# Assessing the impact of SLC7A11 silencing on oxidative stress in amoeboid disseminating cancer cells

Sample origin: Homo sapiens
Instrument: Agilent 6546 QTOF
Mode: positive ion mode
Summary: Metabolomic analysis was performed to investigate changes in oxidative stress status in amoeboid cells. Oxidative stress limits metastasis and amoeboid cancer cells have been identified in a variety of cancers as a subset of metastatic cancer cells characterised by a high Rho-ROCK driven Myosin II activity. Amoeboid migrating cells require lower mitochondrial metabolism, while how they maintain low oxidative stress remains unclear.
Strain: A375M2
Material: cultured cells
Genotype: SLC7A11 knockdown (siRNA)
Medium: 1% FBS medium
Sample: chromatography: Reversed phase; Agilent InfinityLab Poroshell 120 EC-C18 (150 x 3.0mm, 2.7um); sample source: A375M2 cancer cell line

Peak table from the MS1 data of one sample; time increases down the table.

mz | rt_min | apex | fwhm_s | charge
1224.520 | 10.15 | 1.1e4 | 6 | -
861.759 | 10.15 | 1.1e4 | 6 | -
1071.204 | 10.15 | 1.0e4 | 6 | 2
906.094 | 10.15 | 9.5e3 | 11 | -
906.178 | 10.15 | 9.4e3 | 7 | -
830.248 | 10.15 | 9.3e3 | 4 | 3
1106.776 | 10.15 | 9.2e3 | 7 | -
780.070 | 10.15 | 9.1e3 | 9 | -
857.962 | 10.15 | 9.0e3 | 5 | -
716.473 | 10.15 | 8.9e3 | 6 | -
716.555 | 10.15 | 8.8e3 | 6 | -
830.335 | 10.15 | 8.1e3 | 6 | -
972.176 | 10.15 | 8.1e3 | 6 | -
955.298 | 10.15 | 7.9e3 | 5 | -
957.511 | 10.15 | 7.7e3 | 7 | -
712.003 | 10.15 | 7.5e3 | 9 | -
781.336 | 10.15 | 7.4e3 | 6 | -
1249.659 | 10.15 | 7.3e3 | 5 | -
1093.321 | 10.15 | 7.3e3 | 7 | 2
996.293 | 10.15 | 7.2e3 | 8 | -
861.858 | 10.15 | 7.0e3 | 13 | -
659.901 | 10.15 | 6.9e3 | 6 | -
910.267 | 10.15 | 6.7e3 | 8 | -
909.830 | 10.15 | 6.6e3 | 4 | -
957.178 | 10.15 | 6.1e3 | 5 | 3
716.640 | 10.15 | 6.1e3 | 8 | -
906.020 | 10.15 | 6.0e3 | 8 | -
976.841 | 10.15 | 5.8e3 | 6 | -
972.404 | 10.15 | 5.7e3 | 5 | -
1224.790 | 10.15 | 5.7e3 | 6 | -
659.824 | 10.15 | 5.6e3 | 11 | -
440.859 | 10.15 | 5.3e3 | 47 | -
767.080 | 10.15 | 5.3e3 | 11 | -
959.838 | 10.15 | 5.2e3 | 7 | -
857.165 | 10.17 | 2.3e4 | 7 | 2
830.672 | 10.17 | 2.0e4 | 7 | -
830.504 | 10.17 | 1.8e4 | 8 | -
859.664 | 10.17 | 1.7e4 | 8 | -
766.774 | 10.17 | 1.6e4 | 9 | -
766.698 | 10.17 | 1.5e4 | 8 | -
781.696 | 10.17 | 1.4e4 | 8 | -
830.752 | 10.17 | 1.3e4 | 9 | -
406.278 | 10.17 | 1.3e4 | 4 | -
766.852 | 10.17 | 1.2e4 | 8 | -
905.910 | 10.17 | 1.1e4 | 8 | -
996.397 | 10.17 | 9.8e3 | 8 | -
1107.002 | 10.17 | 9.1e3 | 10 | -
711.933 | 10.17 | 8.9e3 | 8 | -
766.542 | 10.17 | 8.4e3 | 4 | -
1093.579 | 10.17 | 8.2e3 | 9 | -
996.602 | 10.17 | 8.0e3 | 9 | -
767.006 | 10.17 | 7.8e3 | 7 | -
1245.243 | 10.17 | 7.7e3 | 7 | -
711.867 | 10.17 | 7.6e3 | 6 | -
712.075 | 10.17 | 7.4e3 | 10 | -
780.057 | 10.17 | 7.4e3 | 7 | -
781.878 | 10.17 | 7.4e3 | 4 | -
952.187 | 10.17 | 7.3e3 | 7 | 1
712.220 | 10.17 | 7.3e3 | 10 | -
957.731 | 10.17 | 7.2e3 | 6 | -
875.060 | 10.17 | 7.0e3 | 10 | -
1245.116 | 10.17 | 6.9e3 | 6 | 2
996.208 | 10.17 | 6.3e3 | 9 | 2
972.511 | 10.17 | 6.2e3 | 10 | -
1126.436 | 10.17 | 5.9e3 | 6 | -
1249.508 | 10.17 | 5.6e3 | 5 | -
715.054 | 10.17 | 5.6e3 | 8 | -
659.746 | 10.17 | 5.4e3 | 7 | -
1076.820 | 10.17 | 5.4e3 | 10 | -
879.455 | 10.17 | 5.1e3 | 5 | -
862.064 | 10.17 | 5.1e3 | 5 | -
779.881 | 10.19 | 1.9e4 | 8 | -
906.002 | 10.19 | 1.3e4 | 9 | -
996.500 | 10.19 | 1.2e4 | 7 | -
766.621 | 10.19 | 1.1e4 | 9 | -
779.239 | 10.19 | 1.1e4 | 9 | -
1106.889 | 10.19 | 9.8e3 | 7 | -
781.422 | 10.19 | 9.8e3 | 9 | -
906.190 | 10.19 | 9.4e3 | 4 | -
905.637 | 10.19 | 8.3e3 | 9 | -
1245.373 | 10.19 | 8.0e3 | 9 | -
1107.337 | 10.19 | 7.9e3 | 8 | -
1245.506 | 10.19 | 7.1e3 | 6 | -
906.274 | 10.19 | 7.0e3 | 7 | -
996.198 | 10.19 | 6.3e3 | 5 | 2
976.396 | 10.19 | 5.4e3 | 4 | -
318.162 | 10.20 | 1.5e4 | 5 | -
583.289 | 10.20 | 1.3e4 | 4 | -
905.819 | 10.20 | 8.8e3 | 9 | -
1106.899 | 10.20 | 8.5e3 | 8 | -
1107.224 | 10.20 | 8.0e3 | 10 | -
1245.129 | 10.20 | 7.9e3 | 6 | 2
905.733 | 10.20 | 7.5e3 | 8 | -
830.839 | 10.20 | 7.5e3 | 8 | -
1126.666 | 10.20 | 7.4e3 | 5 | -
974.508 | 10.20 | 6.2e3 | 13 | -
955.083 | 10.20 | 5.6e3 | 14 | -
830.420 | 10.22 | 1.2e4 | 9 | 2
791.063 | 10.22 | 9.9e3 | 5 | -
195.111 | 10.22 | 8.1e3 | 7 | -
264.046 | 10.22 | 7.7e3 | 15 | -
869.671 | 10.22 | 6.8e3 | 5 | 2
905.830 | 10.22 | 5.9e3 | 7 | -
996.411 | 10.22 | 5.8e3 | 10 | 2
957.276 | 10.22 | 5.7e3 | 6 | -
869.970 | 10.22 | 5.6e3 | 6 | -
196.916 | 10.24 | 1.1e4 | 34 | -
372.150 | 10.24 | 1.0e4 | 6 | -
766.548 | 10.24 | 9.1e3 | 6 | -
870.074 | 10.24 | 8.0e3 | 5 | -
966.638 | 10.24 | 6.6e3 | 5 | -
966.521 | 10.24 | 6.3e3 | 8 | -
869.772 | 10.24 | 5.4e3 | 6 | 2
790.703 | 10.24 | 5.3e3 | 6 | -
279.130 | 10.25 | 1.6e4 | 6 | -
229.153 | 10.25 | 1.2e4 | 5 | -
471.057 | 10.25 | 1.2e4 | 5 | -
301.111 | 10.25 | 1.1e4 | 6 | -
113.070 | 10.25 | 1.0e4 | 5 | -
127.085 | 10.25 | 9.5e3 | 5 | -
210.109 | 10.25 | 8.1e3 | 4 | -
790.974 | 10.25 | 8.1e3 | 8 | -
790.884 | 10.25 | 7.8e3 | 10 | -
790.792 | 10.25 | 7.2e3 | 5 | -
493.039 | 10.25 | 6.6e3 | 4 | -
112.111 | 10.25 | 6.4e3 | 5 | -
697.356 | 10.25 | 5.2e3 | 4 | -
869.866 | 10.27 | 6.9e3 | 6 | -
952.839 | 10.27 | 6.5e3 | 6 | -
764.783 | 10.27 | 5.2e3 | 39 | -
372.869 | 10.29 | 8.4e3 | 88 | -
396.894 | 10.29 | 6.6e3 | 16 | -
917.374 | 10.29 | 5.3e3 | 5 | -
917.460 | 10.29 | 5.2e3 | 7 | -
840.925 | 10.29 | 5.1e3 | 6 | -
126.936 | 10.30 | 1.2e4 | 67 | -
242.915 | 10.30 | 1.1e4 | 50 | -
610.804 | 10.30 | 8.1e3 | 72 | -
604.789 | 10.30 | 7.7e3 | 88 | -
102.942 | 10.30 | 7.5e3 | 72 | -
396.883 | 10.30 | 6.7e3 | 12 | -
410.816 | 10.30 | 6.6e3 | 87 | -
242.032 | 10.30 | 6.3e3 | 6 | -
648.752 | 10.30 | 5.4e3 | 55 | -
776.472 | 10.30 | 5.3e3 | 6 | -
298.868 | 10.32 | 1.5e4 | 85 | -
158.080 | 10.32 | 1.3e4 | 8 | -
456.824 | 10.32 | 1.0e4 | 49 | -
450.808 | 10.32 | 9.4e3 | 74 | -
632.785 | 10.32 | 6.1e3 | 72 | -
713.417 | 10.34 | 1.9e4 | 6 | -
214.927 | 10.34 | 1.6e4 | 13 | -
340.176 | 10.34 | 1.6e4 | 6 | -
130.085 | 10.34 | 1.4e4 | 6 | -
943.141 | 10.34 | 1.3e4 | 4 | -
269.111 | 10.34 | 1.3e4 | 8 | -
652.407 | 10.34 | 1.1e4 | 4 | -
943.223 | 10.34 | 9.4e3 | 6 | -
854.013 | 10.34 | 9.3e3 | 12 | -
1028.973 | 10.34 | 8.8e3 | 5 | -
1131.567 | 10.34 | 8.2e3 | 12 | -
1028.608 | 10.34 | 8.0e3 | 5 | -
942.968 | 10.34 | 7.7e3 | 4 | -
797.343 | 10.34 | 7.5e3 | 5 | -
919.627 | 10.34 | 7.5e3 | 5 | -
223.093 | 10.34 | 7.1e3 | 7 | -
870.744 | 10.34 | 7.1e3 | 5 | -
845.296 | 10.34 | 7.1e3 | 8 | -
1131.664 | 10.34 | 7.0e3 | 5 | -
1257.290 | 10.34 | 6.8e3 | 4 | -
627.316 | 10.34 | 6.2e3 | 4 | -
1257.067 | 10.34 | 6.1e3 | 5 | -
857.571 | 10.34 | 5.9e3 | 14 | -
1131.759 | 10.34 | 5.6e3 | 5 | -
236.909 | 10.34 | 5.3e3 | 10 | -
453.341 | 10.35 | 1.0e4 | 6 | -
919.858 | 10.35 | 1.0e4 | 12 | -
1131.465 | 10.35 | 9.6e3 | 5 | -
854.226 | 10.35 | 9.5e3 | 9 | -
854.083 | 10.35 | 9.3e3 | 11 | -
1131.772 | 10.35 | 9.0e3 | 5 | -
797.411 | 10.35 | 8.5e3 | 8 | -
1131.863 | 10.35 | 8.5e3 | 10 | -
943.056 | 10.35 | 7.4e3 | 9 | -
854.367 | 10.35 | 7.2e3 | 8 | -
797.278 | 10.35 | 6.9e3 | 9 | -
1257.183 | 10.35 | 6.6e3 | 5 | -
1131.673 | 10.35 | 6.2e3 | 6 | -
218.909 | 10.35 | 6.2e3 | 90 | -
870.511 | 10.35 | 6.1e3 | 5 | -
854.296 | 10.37 | 1.2e4 | 6 | -
854.155 | 10.37 | 1.1e4 | 5 | -
1028.699 | 10.37 | 1.0e4 | 6 | -
919.780 | 10.37 | 9.4e3 | 9 | -
919.932 | 10.37 | 9.4e3 | 8 | -
1065.395 | 10.37 | 8.7e3 | 14 | 3
919.703 | 10.37 | 8.1e3 | 7 | -
999.310 | 10.37 | 7.8e3 | 12 | -
919.546 | 10.37 | 7.3e3 | 9 | -
853.947 | 10.37 | 6.8e3 | 8 | -
1028.880 | 10.37 | 6.7e3 | 14 | -
1257.519 | 10.37 | 6.5e3 | 8 | -
1141.355 | 10.37 | 6.3e3 | 8 | 2
414.840 | 10.37 | 6.1e3 | 28 | -
797.146 | 10.37 | 5.9e3 | 5 | -
855.731 | 10.37 | 5.8e3 | 5 | -
1077.665 | 10.37 | 5.7e3 | 8 | -
845.079 | 10.37 | 5.5e3 | 6 | -
910.317 | 10.37 | 5.2e3 | 5 | -
1256.961 | 10.37 | 5.2e3 | 7 | 3
1141.715 | 10.39 | 1.4e4 | 8 | -
1065.464 | 10.39 | 1.4e4 | 8 | 3
1141.499 | 10.39 | 1.3e4 | 6 | -
1141.633 | 10.39 | 1.3e4 | 8 | -
1141.781 | 10.39 | 1.3e4 | 8 | -
1141.566 | 10.39 | 1.3e4 | 9 | -
999.058 | 10.39 | 1.3e4 | 11 | -
999.186 | 10.39 | 1.1e4 | 8 | -
1066.988 | 10.39 | 1.1e4 | 7 | -
998.938 | 10.39 | 1.0e4 | 10 | -
1141.423 | 10.39 | 9.8e3 | 5 | 2
999.247 | 10.39 | 9.5e3 | 13 | -
943.309 | 10.39 | 8.9e3 | 10 | -
1229.382 | 10.39 | 8.2e3 | 4 | -
1065.261 | 10.39 | 8.1e3 | 9 | 3
1154.280 | 10.39 | 7.8e3 | 12 | -
1143.138 | 10.39 | 7.8e3 | 4 | -
1067.070 | 10.39 | 6.7e3 | 8 | -
1029.059 | 10.39 | 6.6e3 | 10 | -
1155.771 | 10.39 | 6.5e3 | 6 | -
1154.134 | 10.39 | 6.4e3 | 9 | -
1153.927 | 10.39 | 6.4e3 | 8 | 2
1154.491 | 10.39 | 6.1e3 | 9 | -
943.234 | 10.39 | 6.0e3 | 6 | -
1142.002 | 10.39 | 5.5e3 | 6 | -
1000.676 | 10.39 | 5.5e3 | 12 | -
1065.527 | 10.40 | 1.7e4 | 11 | -
999.126 | 10.40 | 1.3e4 | 7 | -
1141.645 | 10.40 | 1.2e4 | 8 | -
998.997 | 10.40 | 1.2e4 | 10 | -
1065.866 | 10.40 | 1.2e4 | 9 | -
998.871 | 10.40 | 1.1e4 | 12 | 2
1006.686 | 10.40 | 1.0e4 | 14 | 2
947.646 | 10.40 | 9.4e3 | 11 | -
1077.332 | 10.40 | 8.2e3 | 8 | -
1067.337 | 10.40 | 8.1e3 | 14 | -
1077.397 | 10.40 | 7.9e3 | 11 | -
1009.992 | 10.40 | 7.9e3 | 5 | -
1162.996 | 10.40 | 7.8e3 | 7 | -
1006.700 | 10.40 | 7.7e3 | 5 | 2
947.588 | 10.40 | 7.6e3 | 14 | -
1175.777 | 10.40 | 7.6e3 | 14 | -
1077.194 | 10.40 | 7.3e3 | 11 | -
1077.120 | 10.40 | 6.7e3 | 4 | 3
1154.356 | 10.40 | 6.5e3 | 7 | -
1066.931 | 10.40 | 6.3e3 | 4 | 3
1169.775 | 10.40 | 5.8e3 | 6 | -
797.209 | 10.40 | 5.5e3 | 13 | -
1239.308 | 10.40 | 5.4e3 | 8 | -
1073.802 | 10.42 | 2.0e4 | 10 | -
1150.568 | 10.42 | 1.6e4 | 10 | -
1074.197 | 10.42 | 1.4e4 | 7 | -
1006.950 | 10.42 | 1.3e4 | 7 | -
1073.733 | 10.42 | 1.3e4 | 9 | 3
1150.497 | 10.42 | 1.3e4 | 11 | -
1007.000 | 10.42 | 1.2e4 | 12 | -
1007.059 | 10.42 | 1.1e4 | 14 | -
1065.327 | 10.42 | 1.0e4 | 12 | 3
1163.069 | 10.42 | 9.7e3 | 7 | -
1077.064 | 10.42 | 8.2e3 | 6 | -
1154.064 | 10.42 | 7.8e3 | 9 | -
1150.931 | 10.42 | 7.6e3 | 9 | -
947.824 | 10.42 | 7.5e3 | 11 | -
947.772 | 10.42 | 7.3e3 | 14 | -
1085.724 | 10.42 | 7.0e3 | 9 | -
1017.809 | 10.42 | 6.8e3 | 5 | -
1076.931 | 10.42 | 6.6e3 | 10 | 3
1085.462 | 10.42 | 6.4e3 | 4 | 3
1164.928 | 10.42 | 5.4e3 | 5 | -
1073.866 | 10.44 | 2.1e4 | 7 | -
1150.644 | 10.44 | 1.7e4 | 10 | -
1150.505 | 10.44 | 1.6e4 | 6 | -
1074.136 | 10.44 | 1.5e4 | 8 | -
1150.713 | 10.44 | 1.5e4 | 10 | -
1150.786 | 10.44 | 1.3e4 | 11 | -
1150.358 | 10.44 | 1.2e4 | 7 | 2
1006.750 | 10.44 | 1.1e4 | 13 | -
1163.139 | 10.44 | 9.6e3 | 12 | -
1163.281 | 10.44 | 9.6e3 | 9 | -
1085.594 | 10.44 | 9.0e3 | 13 | 3
295.113 | 10.44 | 8.7e3 | 7 | -
947.708 | 10.44 | 7.8e3 | 12 | -
1238.837 | 10.44 | 7.5e3 | 7 | -
1154.207 | 10.44 | 7.3e3 | 11 | -
1238.990 | 10.44 | 7.1e3 | 4 | -
1017.940 | 10.44 | 6.8e3 | 11 | -
1017.753 | 10.44 | 6.3e3 | 7 | -
853.939 | 10.44 | 6.2e3 | 10 | -
1152.212 | 10.44 | 6.2e3 | 9 | -
947.944 | 10.44 | 6.1e3 | 11 | -
1154.000 | 10.44 | 6.0e3 | 11 | -
1097.461 | 10.44 | 5.9e3 | 7 | -
1073.598 | 10.44 | 5.9e3 | 10 | 3
1010.246 | 10.44 | 5.6e3 | 6 | -
1087.196 | 10.44 | 5.6e3 | 11 | -
1008.193 | 10.44 | 5.5e3 | 12 | -
1075.669 | 10.44 | 5.4e3 | 7 | -
1097.528 | 10.44 | 5.3e3 | 10 | -
1164.781 | 10.44 | 5.1e3 | 7 | -
1006.877 | 10.45 | 1.8e4 | 10 | -
1006.937 | 10.45 | 1.6e4 | 11 | -
1150.427 | 10.45 | 1.1e4 | 14 | -
1163.213 | 10.45 | 1.1e4 | 10 | -
1085.660 | 10.45 | 1.0e4 | 10 | -
1075.269 | 10.45 | 8.9e3 | 6 | -
1006.835 | 10.45 | 8.7e3 | 6 | -
1085.531 | 10.45 | 8.6e3 | 12 | 3
1085.736 | 10.45 | 7.7e3 | 20 | -
1073.667 | 10.45 | 7.6e3 | 8 | 3
1239.079 | 10.45 | 7.5e3 | 9 | -
1007.142 | 10.45 | 6.9e3 | 7 | -
1075.462 | 10.45 | 6.7e3 | 16 | -
1239.007 | 10.45 | 6.2e3 | 12 | -
1164.847 | 10.45 | 6.1e3 | 5 | -
1152.073 | 10.45 | 6.1e3 | 11 | -
1163.349 | 10.45 | 5.8e3 | 14 | -
1087.261 | 10.45 | 5.8e3 | 10 | -
998.746 | 10.45 | 5.7e3 | 10 | -
1252.533 | 10.45 | 5.6e3 | 14 | -
1075.514 | 10.45 | 5.2e3 | 10 | -
1006.812 | 10.47 | 1.4e4 | 11 | -
1007.068 | 10.47 | 1.4e4 | 11 | -
1150.583 | 10.47 | 1.2e4 | 7 | -
1075.535 | 10.47 | 8.4e3 | 7 | -
947.658 | 10.47 | 7.4e3 | 9 | -
1141.701 | 10.47 | 7.3e3 | 13 | -
856.970 | 10.47 | 7.1e3 | 9 | -
1067.611 | 10.47 | 7.0e3 | 5 | -
940.349 | 10.47 | 6.8e3 | 12 | -
1006.627 | 10.47 | 6.4e3 | 17 | 2
1069.515 | 10.47 | 5.2e3 | 4 | -
1240.609 | 10.47 | 5.0e3 | 7 | -
296.158 | 10.49 | 9.8e3 | 5 | -
978.635 | 10.49 | 9.4e3 | 5 | -
166.046 | 10.49 | 8.9e3 | 11 | -
1028.685 | 10.49 | 7.3e3 | 13 | -
1087.328 | 10.49 | 7.3e3 | 6 | -
1075.404 | 10.49 | 6.8e3 | 10 | -
1067.423 | 10.49 | 6.6e3 | 4 | -
978.307 | 10.49 | 6.1e3 | 5 | 3
976.801 | 10.49 | 5.9e3 | 5 | -
999.188 | 10.49 | 5.4e3 | 14 | -
1238.926 | 10.49 | 5.4e3 | 10 | -
856.870 | 10.49 | 5.3e3 | 6 | -
978.558 | 10.50 | 6.8e3 | 4 | -
1017.874 | 10.50 | 6.6e3 | 14 | -
980.562 | 10.50 | 6.1e3 | 4 | -
1150.993 | 10.50 | 6.0e3 | 9 | -
1063.604 | 10.50 | 6.0e3 | 5 | -
990.542 | 10.50 | 5.6e3 | 13 | -
1088.599 | 10.50 | 5.6e3 | 16 | -
1076.794 | 10.50 | 5.4e3 | 9 | -
983.713 | 10.52 | 5.5e3 | 6 | -
626.768 | 10.54 | 7.3e3 | 72 | -
1006.699 | 10.55 | 5.1e3 | 8 | -
745.413 | 10.57 | 2.2e4 | 5 | 1
118.946 | 10.57 | 8.2e3 | 43 | -
175.033 | 10.57 | 6.1e3 | 7 | -
394.850 | 10.59 | 5.4e3 | 17 | -
857.074 | 10.59 | 5.2e3 | 10 | -
1074.001 | 10.61 | 6.4e3 | 14 | -
214.926 | 10.62 | 1.5e4 | 12 | -
269.111 | 10.64 | 8.1e3 | 7 | -
302.890 | 10.64 | 7.1e3 | 19 | -
440.858 | 10.66 | 5.1e3 | 18 | -
406.215 | 10.67 | 1.9e4 | 5 | -
789.438 | 10.67 | 9.5e3 | 4 | -
822.190 | 10.67 | 6.4e3 | 10 | -
327.118 | 10.69 | 7.5e3 | 12 | -
873.577 | 10.69 | 6.9e3 | 12 | -
873.712 | 10.69 | 5.7e3 | 8 | -
735.809 | 10.69 | 5.6e3 | 7 | -
854.083 | 10.69 | 5.6e3 | 7 | -
230.046 | 10.71 | 1.4e4 | 13 | -
196.915 | 10.71 | 1.1e4 | 30 | -
326.129 | 10.71 | 6.8e3 | 5 | -
932.013 | 10.71 | 6.7e3 | 7 | -
931.882 | 10.71 | 6.6e3 | 9 | -
396.896 | 10.71 | 5.7e3 | 18 | -
998.309 | 10.71 | 5.3e3 | 8 | -
931.611 | 10.71 | 5.3e3 | 9 | 3
822.436 | 10.71 | 5.0e3 | 5 | -
815.506 | 10.72 | 7.8e3 | 6 | -
815.601 | 10.72 | 7.2e3 | 5 | -
996.509 | 10.72 | 7.1e3 | 6 | -
822.252 | 10.72 | 6.9e3 | 13 | -
873.509 | 10.72 | 6.9e3 | 5 | -
776.568 | 10.72 | 6.5e3 | 4 | -
873.645 | 10.72 | 5.7e3 | 10 | -
873.829 | 10.72 | 5.3e3 | 6 | -
